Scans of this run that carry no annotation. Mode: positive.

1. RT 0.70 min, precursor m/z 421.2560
71.9052: 29,
118.0862: 1000,
245.1292: 163,
266.0602: 31,
281.1587: 34,
304.1768: 605

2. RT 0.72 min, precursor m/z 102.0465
53.0390: 28,
56.0500: 25,
57.0703: 24,
60.9869: 43,
74.0602: 20,
78.9973: 126,
84.0445: 28,
84.9600: 26,
95.0492: 119,
97.0076: 1000,
102.0464: 372

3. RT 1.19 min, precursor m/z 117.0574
57.9353: 565,
59.0735: 185,
71.0689: 183,
72.9375: 263,
75.9357: 327,
76.9331: 239,
80.9452: 189,
93.9460: 124,
94.9436: 249,
97.0078: 1000,
98.9612: 153,
108.9585: 144,
117.0572: 406

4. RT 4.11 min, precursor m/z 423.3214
55.0547: 21,
67.0545: 41,
69.0702: 27,
70.0654: 129,
72.0809: 42,
79.0543: 26,
81.0701: 42,
82.0653: 38,
84.0809: 192,
86.0963: 37,
93.0699: 36,
95.0602: 23,
95.0855: 27,
107.0853: 22,
113.0708: 77,
114.0661: 108,
114.0914: 21,
116.0703: 21,
126.1274: 28,
128.0706: 86,
129.1021: 27,
130.0863: 50,
152.0378: 27,
277.2155: 19,
278.2489: 51,
290.2120: 33,
293.2118: 35,
294.2426: 196,
296.2582: 224,
304.1208: 21,
344.2585: 31,
359.2683: 19,
360.2527: 28,
378.3001: 269,
405.2702: 64,
423.3256: 1000

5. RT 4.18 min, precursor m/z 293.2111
55.0547: 185,
67.0545: 210,
69.0702: 119,
71.0857: 96,
79.0544: 172,
81.0700: 292,
83.0856: 169,
91.0542: 127,
93.0698: 215,
95.0491: 395,
95.0854: 234,
97.0648: 90,
97.1011: 141,
105.0698: 169,
107.0855: 273,
109.0648: 99,
109.1012: 136,
119.0855: 147,
121.1011: 138,
123.0803: 115,
125.0959: 131,
131.0854: 111,
133.1010: 146,
135.1166: 93,
137.0960: 104,
145.1011: 149,
147.1167: 123,
149.0960: 203,
151.1116: 504,
159.1167: 113,
163.1116: 201,
165.1273: 120,
177.1271: 112,
223.1330: 141,
275.1984: 546,
293.2071: 1000

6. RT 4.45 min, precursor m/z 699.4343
229.0746: 165,
247.0852: 69,
251.0960: 20,
269.1060: 86,
333.1732: 85,
351.1838: 113,
369.1946: 1000,
370.1986: 22,
387.2052: 154

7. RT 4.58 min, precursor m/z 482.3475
55.0547: 149,
67.0545: 207,
81.0700: 140,
83.0856: 255,
93.0697: 123,
95.0855: 198,
97.1012: 198,
107.0855: 128,
109.1011: 270,
121.0647: 800,
125.0961: 192,
139.1116: 283,
140.1434: 158,
142.1224: 125,
154.1225: 355,
158.1175: 162,
172.1330: 613,
173.1173: 248,
180.1380: 161,
193.1220: 307,
198.1488: 231,
211.1327: 714,
212.1643: 133,
278.1750: 1000,
278.2105: 205,
293.2108: 510,
294.2432: 188,
296.2220: 334,
310.2373: 150,
312.2532: 168,
332.2226: 131,
350.2324: 145,
368.2432: 133,
446.3270: 134,
464.3390: 248,
482.3523: 952

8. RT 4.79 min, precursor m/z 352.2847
55.0547: 28,
58.0656: 10,
67.0545: 46,
69.0702: 22,
70.0654: 13,
71.0860: 12,
79.0544: 13,
80.0497: 9,
81.0700: 59,
83.0857: 16,
84.0810: 9,
91.0544: 11,
93.0702: 24,
95.0854: 44,
98.0603: 11,
99.0807: 11,
105.0701: 13,
107.0854: 18,
108.0811: 15,
109.1011: 22,
119.0858: 10,
121.1015: 14,
135.1169: 9,
180.1382: 10,
181.0835: 12,
182.0868: 9,
182.1291: 9,
198.1490: 25,
210.1492: 10,
222.1503: 12,
290.2501: 9,
292.2282: 11,
308.2577: 21,
316.2648: 12,
334.2746: 49,
352.2870: 1000

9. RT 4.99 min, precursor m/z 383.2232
82.0026: 28,
95.0855: 25,
109.1010: 22,
137.0949: 27,
151.0733: 20,
155.1069: 25,
163.1096: 22,
177.1257: 41,
191.1044: 23,
191.1407: 50,
195.0992: 122,
205.1200: 23,
206.1276: 146,
209.1147: 45,
221.1152: 23,
235.1304: 178,
245.1506: 23,
249.1461: 67,
261.2191: 118,
277.1771: 21,
301.2128: 30,
302.2216: 867,
303.2276: 22,
319.2241: 156,
320.2321: 1000,
335.2192: 75,
352.2218: 55,
383.2260: 264

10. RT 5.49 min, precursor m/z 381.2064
82.0027: 32,
149.0936: 25,
151.0728: 24,
166.0970: 30,
175.1093: 457,
205.1198: 36,
219.1356: 44,
229.0868: 82,
247.1304: 1000,
261.1461: 23,
275.1977: 32,
317.2081: 50,
318.2162: 60,
381.2080: 92

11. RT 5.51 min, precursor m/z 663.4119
213.0797: 34,
223.0645: 41,
229.0752: 26,
231.0895: 25,
237.0789: 27,
239.0951: 151,
241.0745: 448,
251.0964: 27,
255.0900: 26,
257.1054: 98,
259.0849: 172,
267.0899: 47,
269.1062: 39,
285.1013: 25,
315.1623: 30,
333.1734: 313,
351.1837: 880,
369.1945: 1000,
387.2054: 28,
392.2100: 33,
663.4176: 35

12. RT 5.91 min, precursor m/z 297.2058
55.0183: 85,
55.0547: 242,
57.0339: 53,
57.0703: 68,
67.0545: 1000,
69.0336: 34,
69.0702: 81,
71.0494: 60,
71.0858: 97,
72.0810: 68,
79.0543: 259,
81.0700: 301,
83.0856: 159,
85.0649: 63,
91.0542: 52,
93.0698: 203,
95.0855: 76,
97.0647: 104,
97.1011: 452,
99.0804: 120,
107.0854: 320,
109.1011: 546,
111.0802: 61,
113.0960: 32,
117.0699: 76,
121.1010: 42,
125.0960: 534,
127.1116: 218,
135.0803: 161,
143.1065: 32,
153.0909: 249,
171.1014: 241,
189.1119: 490,
279.1892: 75,
279.2238: 47,
297.2033: 638

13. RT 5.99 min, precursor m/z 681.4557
82.0026: 21,
137.0208: 23,
137.0934: 27,
166.0966: 33,
180.0753: 33,
191.1040: 26,
195.0990: 1000,
206.1278: 23,
209.1143: 104,
234.1225: 234,
251.1252: 578,
281.1367: 29,
335.2195: 49,
351.1814: 38,
351.2172: 177,
353.2302: 392,
369.1915: 81

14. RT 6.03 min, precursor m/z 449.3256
55.0547: 219,
67.0545: 265,
69.0701: 154,
71.0858: 276,
79.0543: 169,
81.0699: 298,
83.0856: 188,
91.0542: 131,
93.0698: 190,
95.0854: 228,
97.1011: 409,
99.0803: 181,
105.0699: 146,
107.0854: 256,
109.0647: 104,
109.1011: 220,
119.0854: 157,
121.1012: 104,
125.0959: 376,
131.0853: 112,
133.1010: 134,
135.1165: 92,
145.1010: 112,
147.1167: 90,
159.1167: 111,
165.1273: 357,
171.1166: 81,
173.1322: 105,
189.1120: 167,
261.2210: 326,
293.2108: 198,
315.2313: 102,
395.2945: 149,
413.3045: 514,
431.3153: 1000,
449.3290: 800

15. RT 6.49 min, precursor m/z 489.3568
55.0547: 370,
67.0545: 729,
69.0702: 535,
71.0858: 347,
79.0543: 410,
81.0700: 1000,
83.0856: 384,
91.0542: 324,
93.0699: 572,
95.0491: 275,
95.0854: 705,
97.1011: 457,
99.0804: 282,
105.0698: 466,
107.0855: 520,
109.1011: 412,
117.0697: 242,
119.0855: 454,
121.1011: 403,
125.0960: 387,
131.0854: 483,
133.1011: 432,
135.1167: 323,
143.0853: 232,
145.1010: 350,
147.1167: 333,
151.1117: 561,
159.1168: 264,
161.1325: 232,
177.1274: 233,
179.1429: 263,
277.2165: 352,
303.2318: 265,
453.3356: 449,
471.3465: 803,
489.3629: 850

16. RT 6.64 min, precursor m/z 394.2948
57.0703: 260,
67.0545: 202,
69.0702: 154,
70.0654: 141,
71.0858: 483,
72.0810: 369,
79.0544: 187,
81.0336: 492,
81.0699: 226,
83.0492: 139,
85.0648: 211,
86.0965: 824,
91.0540: 130,
93.0697: 168,
95.0853: 134,
97.1013: 193,
99.0802: 266,
105.0699: 137,
107.0856: 193,
109.1012: 128,
122.0598: 175,
125.0960: 992,
147.1167: 133,
179.1068: 287,
192.1380: 390,
197.1167: 445,
198.1850: 487,
206.1536: 272,
210.1487: 726,
224.1650: 421,
224.2005: 739,
270.2061: 351,
277.2163: 180,
290.2113: 411,
308.2217: 1000,
376.2842: 850

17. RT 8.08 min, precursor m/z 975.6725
80.9254: 74,
175.1090: 118,
195.0988: 1000,
247.1301: 386,
251.1254: 181,
281.1378: 82,
324.0572: 64,
335.2193: 314,
351.2140: 139,
353.2315: 75,
503.3330: 72,
575.3553: 94

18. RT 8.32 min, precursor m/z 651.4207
81.0698: 44,
173.0547: 38,
217.0808: 259,
231.0968: 49,
243.0978: 74,
257.1115: 37,
289.7824: 36,
317.2101: 75,
339.1903: 410,
341.2068: 152,
355.1857: 363,
357.2011: 1000,
371.1816: 42,
373.1947: 126,
392.3744: 44,
651.4119: 151

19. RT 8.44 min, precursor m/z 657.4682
67.0547: 58,
79.0547: 64,
95.0855: 83,
217.0813: 147,
257.1126: 60,
335.2202: 60,
345.2410: 104,
357.2037: 81,
375.2115: 1000,
657.4660: 295

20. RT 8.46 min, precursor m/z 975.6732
82.0029: 34,
151.0716: 35,
166.0972: 81,
175.1088: 93,
179.1043: 77,
181.0827: 39,
191.1046: 75,
195.0989: 750,
200.2002: 40,
205.1606: 38,
207.0993: 89,
209.1155: 173,
218.7715: 36,
219.1339: 43,
221.1148: 183,
225.1100: 64,
234.1218: 199,
247.1302: 678,
251.1253: 835,
261.1460: 51,
263.1256: 79,
279.1211: 89,
281.1359: 1000,
317.2076: 77,
318.2162: 77,
319.2250: 58,
335.2184: 277,
351.2135: 465,
353.2297: 340,
362.3941: 39,
403.2455: 147,
473.3239: 96,
491.3346: 73,
507.3314: 60,
575.3547: 41,
964.2861: 39

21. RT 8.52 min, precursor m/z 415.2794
81.0698: 29,
119.0856: 224,
133.0235: 577,
327.2268: 1000,
374.2768: 50,
415.2778: 396

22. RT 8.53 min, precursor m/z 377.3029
66.9331: 48,
67.0544: 70,
69.0702: 52,
71.0856: 76,
81.0700: 104,
91.8693: 65,
93.0697: 59,
95.0494: 128,
95.0857: 63,
109.1015: 84,
122.1175: 54,
143.0405: 54,
151.1115: 106,
163.1120: 82,
165.1273: 81,
250.8798: 56,
275.2009: 103,
284.1173: 70,
300.0442: 55,
377.3032: 1000

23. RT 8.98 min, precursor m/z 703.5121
81.9521: 47,
175.1092: 116,
195.0993: 132,
209.1147: 55,
217.9766: 54,
219.1367: 50,
234.1246: 58,
247.1306: 777,
251.1247: 239,
251.1623: 402,
261.1821: 60,
303.1930: 1000,
307.1878: 639,
317.2079: 84,
319.2231: 69,
331.2610: 80,
333.2027: 58,
335.2175: 97,
337.1984: 80,
337.6910: 50,
352.3580: 82,
373.2715: 113,
374.2784: 74,
375.2858: 116,
391.2779: 60,
395.1592: 49,
403.3680: 52,
407.2774: 132,
419.3097: 51,
487.3385: 59,
547.3990: 124,
603.4214: 88

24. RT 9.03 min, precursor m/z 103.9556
58.0656: 219,
60.0812: 59,
62.9294: 1000,
103.9552: 21

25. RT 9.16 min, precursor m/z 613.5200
55.0601: 28,
67.0547: 43,
71.0856: 38,
195.0991: 44,
232.1375: 40,
247.1301: 142,
277.2178: 55,
278.2188: 48,
285.8196: 43,
301.2141: 211,
317.2087: 402,
319.2241: 1000,
331.1880: 133,
333.2021: 177,
335.2189: 154,
350.0165: 36,
357.1998: 50,
502.2612: 46,
597.4778: 42

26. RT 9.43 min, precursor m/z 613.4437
146.8385: 66,
152.8260: 61,
235.9661: 64,
317.2095: 101,
319.2234: 110,
331.1877: 89,
333.2035: 979,
352.2638: 75,
577.9250: 71,
613.4437: 1000

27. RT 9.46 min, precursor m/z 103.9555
58.0656: 150,
62.9294: 1000,
75.2901: 40,
79.4307: 44

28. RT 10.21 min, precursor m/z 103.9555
60.0814: 33,
62.9294: 1000,
78.0653: 25

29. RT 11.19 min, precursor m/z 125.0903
78.9808: 68,
125.0906: 1000

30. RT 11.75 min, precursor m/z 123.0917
67.0545: 13,
72.9373: 14,
81.0701: 10,
82.0652: 19,
83.0605: 23,
95.0856: 8,
101.8546: 8,
123.0915: 1000

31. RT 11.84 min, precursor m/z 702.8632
90.9766: 522,
91.8629: 22,
158.9641: 576,
201.0654: 21,
226.9514: 1000,
294.9387: 57,
362.9273: 124,
579.3315: 22

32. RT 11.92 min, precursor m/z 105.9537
60.9869: 64,
64.9276: 828,
78.9972: 169,
97.0076: 1000,
99.0033: 95

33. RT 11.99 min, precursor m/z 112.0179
70.9421: 1000,
71.9405: 58,
88.0043: 43,
88.9524: 581,
89.0019: 439,
97.0095: 25,
98.0072: 228,
106.9629: 145

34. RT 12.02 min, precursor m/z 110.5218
72.9373: 89,
77.9989: 98,
87.0040: 1000,
88.0041: 119,
90.9476: 45,
96.0092: 96,
97.0094: 70

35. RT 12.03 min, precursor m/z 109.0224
67.0545: 72,
67.9352: 806,
68.9354: 20,
68.9430: 65,
70.9420: 25,
72.9373: 188,
74.9978: 27,
77.0012: 82,
77.9989: 113,
81.0700: 28,
85.9455: 44,
86.0064: 787,
87.0041: 1000,
88.9523: 25,
90.9476: 110,
95.0116: 60,
96.0093: 85

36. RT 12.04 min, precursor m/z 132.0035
62.9294: 488,
72.9373: 1000,
73.0286: 48,
80.9926: 22,
88.0042: 352,
89.0019: 167,
90.9032: 496,
90.9476: 543,
97.0091: 226,
98.0072: 100,
99.0032: 456,
103.9555: 48,
104.0087: 21,
108.9138: 59,
108.9582: 141,
113.9636: 606,
115.9639: 80,
117.9594: 37,
121.9660: 406,
122.0191: 869,
126.9242: 29

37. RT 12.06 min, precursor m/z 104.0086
58.0655: 41,
60.9869: 57,
62.9294: 312,
78.9972: 161,
97.0076: 1000,
99.0032: 64

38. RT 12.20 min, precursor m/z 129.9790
68.9524: 24,
70.9421: 89,
71.9296: 48,
72.9375: 24,
77.9989: 80,
78.9973: 31,
84.0445: 22,
84.0809: 30,
86.0065: 56,
87.0041: 1000,
88.9525: 150,
89.9400: 26,
96.0094: 133,
97.0076: 340,
106.9628: 45,
107.9504: 57,
111.9683: 75,
113.9637: 285,
118.9675: 29,
120.0234: 70,
125.9610: 76,
129.9790: 39

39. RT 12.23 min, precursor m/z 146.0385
54.8989: 35,
55.9348: 92,
62.9297: 88,
64.9277: 120,
90.9476: 68,
97.0076: 179,
105.9533: 60,
117.9588: 62,
118.0650: 168,
118.9672: 177,
119.9752: 101,
121.9661: 219,
122.0191: 1000,
122.9694: 175,
123.0229: 694,
123.9643: 678,
124.0150: 320,
141.0258: 58,
142.0250: 59

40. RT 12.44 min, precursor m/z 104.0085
58.0656: 182,
60.9868: 59,
62.9294: 53,
78.9972: 144,
97.0076: 1000,
99.0031: 68

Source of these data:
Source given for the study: environmental samples
Mass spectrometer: Q Exactive
Preparation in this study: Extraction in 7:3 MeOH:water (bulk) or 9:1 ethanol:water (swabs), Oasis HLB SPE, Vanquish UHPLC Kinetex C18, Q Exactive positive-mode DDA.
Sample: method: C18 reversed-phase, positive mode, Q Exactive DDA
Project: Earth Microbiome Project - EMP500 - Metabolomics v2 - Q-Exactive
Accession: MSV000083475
